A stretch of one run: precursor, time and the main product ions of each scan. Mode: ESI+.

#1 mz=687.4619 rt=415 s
<mz>115.0405 139.0743 151.0815 161.1305 169.1222 181.1525 227.1282 254.1947 259.1808 273.1745 295.2161 333.2344 365.1862 391.2608 397.2142 398.2298 398.2734 415.2299 458.1418 481.3429 482.3595 485.3328 651.4384 651.4766 684.4105 684.4487 685.4391 685.5176</mz>
<abundance>30 29 31 31 26 25 71 25 35 27 29 25 27 33 43 34 28 100 30 71 29 36 72 29 43 30 97 29</abundance>

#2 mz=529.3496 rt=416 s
<mz>99.0427 173.1321 181.0862 191.1149 191.1809 195.0987 205.1267 227.1303 244.1311 245.1417 249.1936 273.1835 295.1987 327.1903 329.2005 355.3106 431.2911 432.2934 451.3207 469.3299 471.3088 511.3618 513.3817 526.3622 527.3226 527.3682 527.4335 529.3522</mz>
<abundance>6 5 5 5 4 4 6 10 5 5 4 5 4 7 4 4 5 5 5 7 4 12 6 5 10 8 5 100</abundance>

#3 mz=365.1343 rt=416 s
<mz>125.0978 147.0811 173.1337 181.1218 209.1320 225.1221 237.1810 241.1401 256.2082 265.1620 268.1262 289.2368 312.1845 327.2310 330.2521 345.2749 347.3125 348.3062 363.2497 365.1331</mz>
<abundance>16 14 14 9 8 7 8 15 11 10 7 10 7 9 10 7 9 8 21 100</abundance>

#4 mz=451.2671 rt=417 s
<mz>119.0806 125.0657 141.1276 149.1298 155.0818 161.1208 163.0735 165.1350 175.1447 197.1324 210.1590 213.1087 221.0722 222.1594 226.1731 269.1775 279.1668 291.2717 293.2035 307.2555 322.1867 377.1797 395.1919 413.3421 435.3371 435.3753 449.2989 451.2671</mz>
<abundance>11 22 15 14 12 22 10 23 12 15 11 18 17 14 15 11 12 23 11 18 16 12 13 11 21 13 21 100</abundance>

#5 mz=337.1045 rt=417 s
<mz>119.0832 123.0747 177.1225 179.1415 187.1447 194.1222 207.1306 228.0987 245.2310 303.1925 319.2711 337.1039</mz>
<abundance>4 4 4 2 6 3 5 2 4 4 2 100</abundance>

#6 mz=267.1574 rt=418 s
<mz>97.0990 109.0595 133.1023 151.1110 167.1133 191.1020 209.0892 233.2174 249.1861 251.2062 265.2461 267.1542</mz>
<abundance>21 11 11 11 7 16 14 5 3 9 13 100</abundance>

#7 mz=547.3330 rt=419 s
<mz>189.1638 205.1225 263.0474 273.2163 319.1076 375.1732 376.1706 393.1951 417.2689 431.2336 432.2313 434.2792 467.3551 484.3323 487.2977 488.3008 489.2994 505.2853 509.2734 544.3630 545.3398 545.3990</mz>
<abundance>5 4 22 4 43 100 11 6 4 30 16 5 5 6 83 31 8 4 19 5 26 42</abundance>

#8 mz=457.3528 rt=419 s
<mz>105.0695 121.1028 127.1147 138.1366 153.0646 183.1344 205.1206 211.2102 231.1797 237.1475 255.2311 268.1741 271.2162 283.2340 288.1792 305.2804 312.3028 313.2782 359.2899 371.2838 379.3156 438.3410 441.3212 442.3202 455.2974 455.3324 455.3681 457.3523</mz>
<abundance>7 8 7 7 7 7 10 15 6 7 6 6 8 7 8 7 9 7 6 6 6 7 7 7 8 6 6 100</abundance>

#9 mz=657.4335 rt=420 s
<mz>168.1041 188.1266 195.1284 214.1134 227.1293 243.1786 271.1776 319.2122 343.2601 352.2257 437.3380 451.3182 467.3185 468.3542 469.3305 470.3523 488.3901 576.4301 623.4244 623.4617 637.4390 640.4588 641.4295 642.4296 654.4014 654.4321 655.4305 657.4270</mz>
<abundance>38 30 30 31 45 38 31 30 33 33 30 34 79 32 34 35 30 30 30 43 30 31 62 30 45 73 100 81</abundance>

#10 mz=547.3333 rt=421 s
<mz>109.0998 175.1494 189.1561 191.1453 243.2039 245.1296 249.1387 249.1838 263.0467 319.1106 375.1732 376.1749 377.3005 401.1933 429.2721 431.2365 432.2367 467.3660 475.3266 487.3000 488.2990 495.3825 509.2735 530.3969 531.3196 545.3463 545.4044 547.3265</mz>
<abundance>6 6 5 4 5 5 6 7 37 33 100 15 4 5 5 31 9 6 5 76 56 5 14 5 6 58 31 10</abundance>

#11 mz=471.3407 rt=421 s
<mz>111.0794 112.0477 121.0999 141.0521 148.1299 177.1669 191.1018 205.1986 211.1451 218.2013 233.1534 243.1657 244.2237 251.2341 253.2115 261.1829 297.1844 299.2042 303.2730 325.2674 373.2783 411.3129 449.2708 453.3360 468.2966 469.2814 469.3183 471.3452</mz>
<abundance>7 8 7 6 8 8 6 6 6 8 7 8 6 7 7 7 7 7 7 8 9 7 7 32 10 7 12 100</abundance>

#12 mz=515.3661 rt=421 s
<mz>133.0815 149.1039 167.0933 179.1077 181.0859 182.0904 187.1469 201.1412 211.1675 227.1845 236.1587 247.1759 247.2374 251.1236 261.1890 287.1535 307.1862 310.2408 355.1653 399.2854 429.2999 435.3622 450.3620 497.3861 498.3803 512.3356 513.3516 515.3708</mz>
<abundance>11 11 10 9 13 9 18 9 9 11 11 11 9 9 11 16 12 9 9 13 10 10 17 12 13 11 100 71</abundance>

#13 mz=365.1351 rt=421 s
<mz>109.1017 111.0779 125.0974 153.0501 161.1318 163.1045 174.9830 184.1120 209.0391 209.1603 239.2326 243.1163 251.0458 269.1310 275.1551 283.0400 283.1312 299.1310 303.1951 303.2554 332.1776 347.3192 348.1473 348.2529 363.1713 363.2147 363.2498 365.1369</mz>
<abundance>7 5 5 5 9 3 8 2 8 9 5 5 8 5 6 6 5 4 3 2 4 7 4 4 3 5 23 100</abundance>

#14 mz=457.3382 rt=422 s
<mz>95.0839 109.0659 120.0518 127.1116 135.0407 154.0568 163.1164 173.0973 173.1304 193.1567 211.1315 213.1069 240.1516 251.2122 277.0617 293.2262 299.1622 340.2776 350.3195 421.3472 422.3113 429.3372 437.3175 437.3648 438.3419 439.3270 455.3054 455.3513</mz>
<abundance>59 54 53 51 50 47 61 55 50 53 49 56 53 47 45 51 51 51 54 46 45 77 69 82 61 46 100 62</abundance>

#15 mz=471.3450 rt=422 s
<mz>148.1179 151.1489 157.1037 179.1419 183.1000 189.0455 191.0706 191.1712 196.1485 205.1216 219.1755 223.0954 225.1760 233.0894 328.2823 339.3123 383.3338 385.2559 400.2861 421.3191 431.3546 437.3442 451.3511 452.3525 453.3594 454.3438 455.3520 469.3285</mz>
<abundance>36 23 25 45 28 32 39 25 30 36 40 35 32 33 25 23 28 29 29 22 27 25 23 40 38 50 61 100</abundance>

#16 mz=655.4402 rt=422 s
<mz>213.1286 227.1292 241.1563 269.2205 279.1856 281.1497 281.2213 283.2514 335.2702 353.2491 369.2228 387.2401 405.2123 423.2707 451.3201 453.3421 475.2776 623.4319 635.3887 635.4648 637.4376 639.4544 640.4293 652.3409 652.4321 653.4284 653.4462 655.4361</mz>
<abundance>28 38 33 29 38 41 30 43 29 30 41 52 30 37 49 42 31 35 32 44 33 34 28 33 41 64 74 100</abundance>

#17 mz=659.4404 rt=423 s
<mz>105.0685 137.1305 139.1499 173.1354 183.1165 196.1415 229.1029 231.1373 236.1339 239.1058 244.2123 278.2128 287.1981 299.1939 305.1916 336.2208 354.2471 369.2323 417.3243 435.3164 453.3538 471.3272 481.3466 489.2955 596.4652 623.4482 643.4593 657.4451</mz>
<abundance>47 47 46 53 47 49 57 59 74 51 49 49 49 47 65 47 52 75 55 76 85 66 57 61 45 100 45 74</abundance>

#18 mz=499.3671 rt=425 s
<mz>93.0678 100.0830 124.1194 163.1053 165.0865 183.1352 185.1270 189.1284 190.1153 190.1494 193.1188 203.1269 203.1821 205.1095 217.1187 247.1664 268.1083 277.2101 299.2520 307.1762 339.0997 345.2362 359.2405 397.2846 415.3204 479.3648 497.3583 499.3675</mz>
<abundance>16 17 19 19 20 14 15 17 25 17 22 20 18 25 22 16 28 14 15 18 15 17 18 15 17 18 57 100</abundance>

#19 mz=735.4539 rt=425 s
<mz>123.1152 169.0874 174.1226 175.0973 175.1445 178.9335 179.0641 179.1049 193.0820 196.2017 325.1953 337.1998 341.2434 349.1961 365.2776 437.2174 443.2563 454.3417 462.2238 533.3065 565.3635 579.3986 717.4360 732.4222 732.4664 733.3900 733.4458 735.4482</mz>
<abundance>10 10 12 12 15 11 11 13 16 12 10 12 11 10 10 11 12 10 11 10 10 12 16 14 19 15 53 100</abundance>

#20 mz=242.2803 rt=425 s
<mz>93.0686 113.1312 160.1276 179.1052 201.1803 202.1824 229.1886 242.2817</mz>
<abundance>9 9 11 5 8 8 8 100</abundance>

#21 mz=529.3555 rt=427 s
<mz>95.0857 98.0682 99.0793 116.0304 135.0757 135.1121 164.1179 171.1209 188.1214 189.1311 191.1749 205.1221 205.1994 211.1338 223.1090 223.1689 227.1606 233.1117 246.1695 249.1471 319.2263 321.2320 363.2106 397.2734 417.2163 447.2629 511.3692 527.3481</mz>
<abundance>99 75 73 61 65 61 63 76 82 76 95 98 61 95 67 67 60 66 61 66 100 87 66 83 61 61 73 87</abundance>

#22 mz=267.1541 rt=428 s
<mz>99.0402 121.0784 139.1212 157.1116 195.0986 195.1389 209.0908 249.1103 249.1325 249.1937 249.2131 253.1069</mz>
<abundance>74 81 96 72 81 29 67 43 54 100 89 51</abundance>

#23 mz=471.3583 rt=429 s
<mz>95.0837 111.0779 115.0692 143.0694 159.0798 173.1109 175.1474 179.1097 181.0820 181.1352 199.1561 201.1612 203.1143 211.1433 245.1221 283.2687 292.2705 293.2875 294.2890 373.3108 425.2535 425.3723 453.3076 453.3503 454.3545 469.3056 469.3577 471.3574</mz>
<abundance>16 31 19 20 21 21 23 17 16 37 15 23 17 19 17 22 16 30 15 16 17 16 19 42 24 31 18 100</abundance>

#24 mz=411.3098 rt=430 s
<mz>111.0456 131.0576 133.0954 163.1067 173.1329 236.2311 239.1767 269.1953 273.1810 274.1116 279.2190 283.1127 288.1632 292.1100 305.2126 309.0226 309.2534 321.1968 329.3226 351.1737 357.2897 373.1693 374.2671 393.3665 409.2763 409.3413 411.3107</mz>
<abundance>10 6 5 6 7 8 9 5 5 6 6 6 3 4 5 6 3 8 6 7 8 5 4 4 8 5 100</abundance>

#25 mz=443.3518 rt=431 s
<mz>85.0614 93.0681 101.0571 119.0949 127.0770 151.1485 182.1049 186.1333 197.0893 199.1069 211.1444 213.1167 219.2124 231.0884 295.2048 299.1504 327.2773 331.2005 335.2099 337.2354 385.3044 408.3210 423.3722 424.3507 425.3133 427.3682 441.2912 443.3463</mz>
<abundance>8 7 8 7 16 8 6 9 7 8 10 7 6 9 10 9 8 8 6 7 7 7 11 6 8 7 6 100</abundance>

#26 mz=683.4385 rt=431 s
<mz>111.0831 113.1034 196.1281 211.0999 227.1213 229.1809 245.1854 269.0741 272.2330 286.2196 309.3039 311.2108 313.2009 317.2203 345.1626 371.1998 373.1943 453.2832 465.3994 473.4062 490.3032 496.3778 497.4090 539.4036 665.4918 667.4704 680.3842 681.4848</mz>
<abundance>27 26 29 24 39 30 24 27 33 29 27 31 24 30 28 24 32 31 26 25 27 30 33 26 26 65 33 100</abundance>

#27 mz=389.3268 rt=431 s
<mz>97.0648 97.0955 98.0704 115.0697 123.1083 127.0688 143.1367 154.1644 190.1559 223.1635 226.1812 237.1458 239.2170 239.2380 266.1754 281.1660 319.3024 323.2846 328.3134 330.3127 353.3199 354.3227 371.2602 371.3248 372.3016 372.3317 387.2003 387.2700</mz>
<abundance>100 8 7 8 9 9 6 8 10 7 10 5 8 12 6 4 10 7 4 5 18 6 7 38 7 7 6 8</abundance>

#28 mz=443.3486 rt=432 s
<mz>109.0979 133.1013 149.1302 163.1407 173.1282 195.1450 209.1328 235.1221 236.1726 239.1147 247.1675 249.1409 255.1792 262.2441 267.1635 281.1383 297.2109 301.1308 334.2608 362.2845 363.6973 364.3089 374.0403 406.3625 423.3324 440.3525 441.3242 443.3461</mz>
<abundance>10 11 12 9 9 9 11 9 11 10 9 9 14 9 9 9 10 12 12 9 18 11 12 12 10 13 13 100</abundance>

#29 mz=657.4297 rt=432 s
<mz>123.0407 173.1363 185.0913 187.1454 193.1238 227.1218 231.1720 241.1554 251.1765 291.2719 297.1779 329.3040 423.3169 434.2944 441.3292 451.3174 453.3257 455.3420 459.2751 469.3316 471.3421 497.3496 538.3618 623.4403 639.4348 654.4319 655.4420 657.4319</mz>
<abundance>25 23 30 38 40 40 60 27 30 29 36 26 67 38 100 42 32 25 33 47 47 23 24 24 39 25 71 87</abundance>

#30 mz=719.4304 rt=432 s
<mz>165.1299 169.1322 173.1315 181.0979 221.0857 227.1279 237.1867 249.1469 249.1862 251.0953 259.1990 284.2234 295.1659 329.1752 339.1241 351.2468 393.2766 401.2255 403.1827 407.3557 408.1555 515.3384 531.3217 703.4659 715.5074 716.4260 717.4241 717.4786</mz>
<abundance>32 36 41 40 28 30 28 28 37 27 27 30 31 27 28 28 39 43 32 30 26 26 32 34 28 50 85 100</abundance>

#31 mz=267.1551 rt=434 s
<mz>139.1085 178.0875 231.1272 249.1413 251.2370 267.1570</mz>
<abundance>15 16 3 13 15 100</abundance>

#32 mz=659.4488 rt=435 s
<mz>97.1051 164.0873 171.1178 175.1171 175.1504 183.1443 193.1583 218.1974 239.1923 241.1951 254.1590 255.1782 257.2274 261.1847 297.2284 337.2095 409.3532 425.3412 433.3472 435.3292 451.3177 471.3444 472.3436 489.3504 639.4487 641.4560 657.4387 659.4457</mz>
<abundance>24 24 32 25 25 27 69 28 37 39 24 23 30 28 24 32 26 42 25 30 30 24 27 39 46 26 83 100</abundance>

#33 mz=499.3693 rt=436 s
<mz>83.0516 95.0478 111.0750 177.9257 185.1347 190.1657 193.1235 193.1611 196.1458 203.1868 209.1157 216.0871 244.1726 284.1874 297.2478 308.1542 309.2768 355.2860 355.3309 367.2940 399.3084 479.3580 480.3603 496.3297 497.2735 497.3241 497.3627 499.3750</mz>
<abundance>5 5 7 5 10 5 6 6 8 6 5 6 5 5 5 8 5 10 5 8 5 6 6 5 9 5 33 100</abundance>

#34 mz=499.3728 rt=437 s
<mz>95.0831 109.0647 129.0904 145.0617 151.1167 153.0912 161.1292 189.0862 211.1386 215.1471 215.1779 222.1431 259.1262 268.1792 272.2141 279.2308 283.1710 287.2294 291.2049 309.1112 327.2977 381.2349 455.3087 480.3456 496.3856 497.2728 497.3600 499.3773</mz>
<abundance>2 3 4 3 3 3 4 3 3 2 3 3 3 2 3 2 3 2 3 3 4 3 2 3 3 2 26 100</abundance>

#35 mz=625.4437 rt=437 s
<mz>148.0775 158.1230 159.1250 185.0857 203.1006 225.1648 229.1643 255.1846 293.1717 317.1759 325.2474 343.1357 412.3650 419.3305 423.3379 435.3182 436.3257 437.3448 438.3474 471.3135 509.3201 606.4185 607.4390 622.0376 623.0395 623.3846 623.4255 625.4527</mz>
<abundance>20 17 25 19 17 23 27 17 25 24 18 17 25 29 19 26 19 56 26 25 18 18 47 60 33 39 37 100</abundance>

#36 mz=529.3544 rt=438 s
<mz>105.0623 119.0852 121.0313 121.0980 161.0953 175.1488 181.1262 195.1371 196.1758 203.1783 209.1250 209.1601 217.2040 233.1180 247.1614 259.1305 310.2526 311.2859 313.1491 319.2256 344.2404 371.2531 415.3179 425.2953 451.3582 526.3384 527.3340 527.3684</mz>
<abundance>22 26 24 25 23 22 24 21 20 25 27 22 31 26 22 21 23 24 30 100 29 26 21 24 24 22 63 33</abundance>

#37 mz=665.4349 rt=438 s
<mz>93.0691 127.1082 156.1128 165.1220 169.1259 177.1235 201.1640 209.1132 214.1383 215.1416 231.1413 239.2448 245.2246 255.1471 266.1480 283.2711 284.1646 284.2618 288.1657 292.1607 309.2838 362.2739 409.3620 493.3867 647.4450 662.4194 663.4480 665.4304</mz>
<abundance>18 26 17 18 15 16 27 16 15 28 17 16 16 19 19 32 15 15 15 16 23 23 18 15 19 16 94 100</abundance>

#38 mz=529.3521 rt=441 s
<mz>89.0611 99.0443 118.0885 139.1139 189.0487 189.1639 201.1555 205.1523 211.1293 225.2225 227.1246 233.1117 251.1244 253.2008 255.2063 261.1433 283.2570 319.2266 355.2274 377.3187 401.2866 412.2896 437.3480 467.3646 514.3804 526.3719 527.3431 529.3469</mz>
<abundance>6 7 6 7 5 8 7 6 10 7 6 11 6 6 8 6 10 31 6 11 6 6 6 11 8 6 16 100</abundance>

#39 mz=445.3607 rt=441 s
<mz>115.0753 133.1022 156.1420 183.0560 196.1819 199.1716 203.1564 205.1171 207.1345 211.1989 225.1610 237.1454 245.1539 245.2359 283.2595 285.2303 301.1694 315.2132 323.2963 371.1615 381.3514 387.3299 409.3517 427.3415 429.3322 443.2888 443.3248 445.3625</mz>
<abundance>26 25 22 21 30 34 32 23 25 21 23 34 21 21 23 26 33 23 33 21 21 21 30 59 47 23 80 100</abundance>

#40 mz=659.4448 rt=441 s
<mz>119.0846 125.0907 165.0932 173.1356 193.1224 237.1619 253.1964 293.2021 319.1819 345.2344 361.1693 387.2334 401.2851 402.2311 451.3547 453.3155 454.3308 455.3432 469.3280 477.3416 504.2947 530.3756 607.4726 639.4492 643.4343 656.4370 657.4250 659.4500</mz>
<abundance>31 26 28 28 41 37 26 27 24 28 26 26 24 24 32 25 27 25 58 25 25 29 28 50 25 39 71 100</abundance>

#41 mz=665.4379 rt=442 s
<mz>91.0528 93.0692 109.1036 119.0836 125.0952 145.0966 154.0922 171.0995 211.0943 218.0954 232.2181 245.1159 265.1435 277.2171 283.2565 323.2559 351.2241 353.2141 371.2791 383.2609 393.1886 423.2675 505.3654 647.4428 662.4583 663.4228 663.4786 665.4383</mz>
<abundance>5 5 6 8 5 5 5 5 9 6 5 5 7 5 5 5 5 5 5 5 8 5 6 11 6 23 14 100</abundance>

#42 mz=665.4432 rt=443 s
<mz>95.0467 141.0969 163.1117 189.1234 212.1168 241.1692 251.2041 259.1592 261.1458 283.2585 290.1849 293.1668 309.2820 349.1855 371.2339 375.2549 439.3305 452.3331 483.2812 529.3414 613.4249 617.3709 647.4564 662.4156 663.3693 663.4161 663.4467 665.4382</mz>
<abundance>5 6 6 6 5 6 7 11 6 7 5 6 7 5 5 6 6 5 5 7 6 5 11 8 6 17 15 100</abundance>

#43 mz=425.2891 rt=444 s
<mz>93.0656 109.0608 109.1006 131.0842 153.0916 157.1289 160.0929 176.1131 191.1771 195.0964 225.1702 243.0757 245.2231 263.1947 265.0996 267.2740 285.2506 309.2596 313.2311 387.3148 389.2979 405.2286 405.3519 408.3515 409.3431 423.3207 423.3563 425.2868</mz>
<abundance>2 1 1 2 2 1 1 2 1 1 2 2 2 1 1 1 1 1 1 1 2 1 3 1 2 2 1 100</abundance>

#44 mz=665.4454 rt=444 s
<mz>91.0521 136.0579 140.0641 154.1218 174.0959 203.1836 229.1233 231.2219 245.1386 251.1177 253.1604 269.1843 279.1775 281.1351 283.2534 298.2852 311.2503 328.2287 333.2334 356.3256 387.2311 413.2689 505.3080 535.4157 649.4669 663.4078 663.4260 663.4698</mz>
<abundance>45 31 36 38 35 39 31 34 34 40 33 40 34 32 34 38 33 36 31 32 33 50 35 33 33 42 51 100</abundance>

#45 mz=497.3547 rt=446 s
<mz>113.0583 119.0935 151.1111 159.0802 159.1122 161.0910 183.0975 188.1497 200.0164 207.1359 237.1565 237.2162 239.2400 245.1404 247.1724 251.1694 311.2551 357.2044 441.2105 460.3870 463.3611 480.3956 481.3669 494.3550 495.2487 495.3243 495.3823 497.3527</mz>
<abundance>13 11 16 13 21 13 16 11 19 12 13 12 11 12 15 13 17 13 24 18 11 12 17 12 13 16 16 100</abundance>

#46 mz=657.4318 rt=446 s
<mz>95.0862 106.0909 159.0841 163.1109 178.1629 190.1059 197.1363 201.1598 217.1571 225.1319 233.1482 267.1249 323.1763 344.9131 351.2629 385.2277 416.1887 427.3477 451.3571 452.3596 489.2508 491.2440 528.3013 545.3021 639.4324 654.4130 655.3486 655.4581</mz>
<abundance>21 30 31 29 25 21 23 21 31 36 22 100 48 29 22 24 24 22 26 22 63 23 54 58 25 24 22 86</abundance>

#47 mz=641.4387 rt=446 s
<mz>144.1235 155.0878 168.1048 177.1301 187.1112 192.1429 208.1232 213.1256 213.1684 233.1644 249.2255 279.1748 280.1926 311.2507 325.1965 325.2536 333.2162 435.3264 453.3292 454.3383 483.3042 623.4283 624.4368 625.4426 627.4135 639.4137 639.4706 641.4443</mz>
<abundance>18 19 20 18 41 17 20 28 23 19 18 16 19 17 23 23 19 17 50 32 19 100 27 21 19 54 34 91</abundance>

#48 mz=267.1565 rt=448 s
<mz>85.0628 143.1129 191.1018 209.0998 249.1403 265.1864</mz>
<abundance>52 27 48 100 40 88</abundance>

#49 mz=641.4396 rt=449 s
<mz>101.0579 125.0665 125.1001 129.0933 143.1011 161.0926 175.1551 189.1120 189.1290 228.0572 229.1538 231.1380 233.1465 254.1922 272.1636 329.2496 332.2570 363.1963 381.3595 407.3140 435.3257 438.3524 451.3479 453.3286 623.4301 624.4308 625.4454 639.4525</mz>
<abundance>34 38 38 30 28 32 34 48 43 30 54 29 27 31 37 28 27 31 28 28 57 32 28 48 36 35 37 100</abundance>

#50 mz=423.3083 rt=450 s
<mz>81.0710 95.0830 151.0696 160.1145 162.1364 163.1493 169.0906 181.0757 190.1138 207.2197 214.1743 235.1680 245.1876 259.2434 293.2093 295.1967 313.0930 315.2781 334.2090 362.2282 375.3256 386.3010 403.3585 407.3078 421.2302 421.2588 421.3290 423.3035</mz>
<abundance>7 8 6 6 7 8 6 5 6 5 9 8 4 9 5 4 7 9 6 6 7 4 7 6 5 6 16 100</abundance>

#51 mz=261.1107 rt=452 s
<mz>215.3738 245.1725 261.1078</mz>
<abundance>4 15 100</abundance>

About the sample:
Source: Homo sapiens
Instrument: maXis
Preparation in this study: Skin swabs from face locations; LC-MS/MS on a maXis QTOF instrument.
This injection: material: facial skin swab; time: day 1, 8 hours after first use; treatment: Colgate facial cleanser
Dataset: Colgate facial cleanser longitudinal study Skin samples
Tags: Facial cleanser, skin, temporal
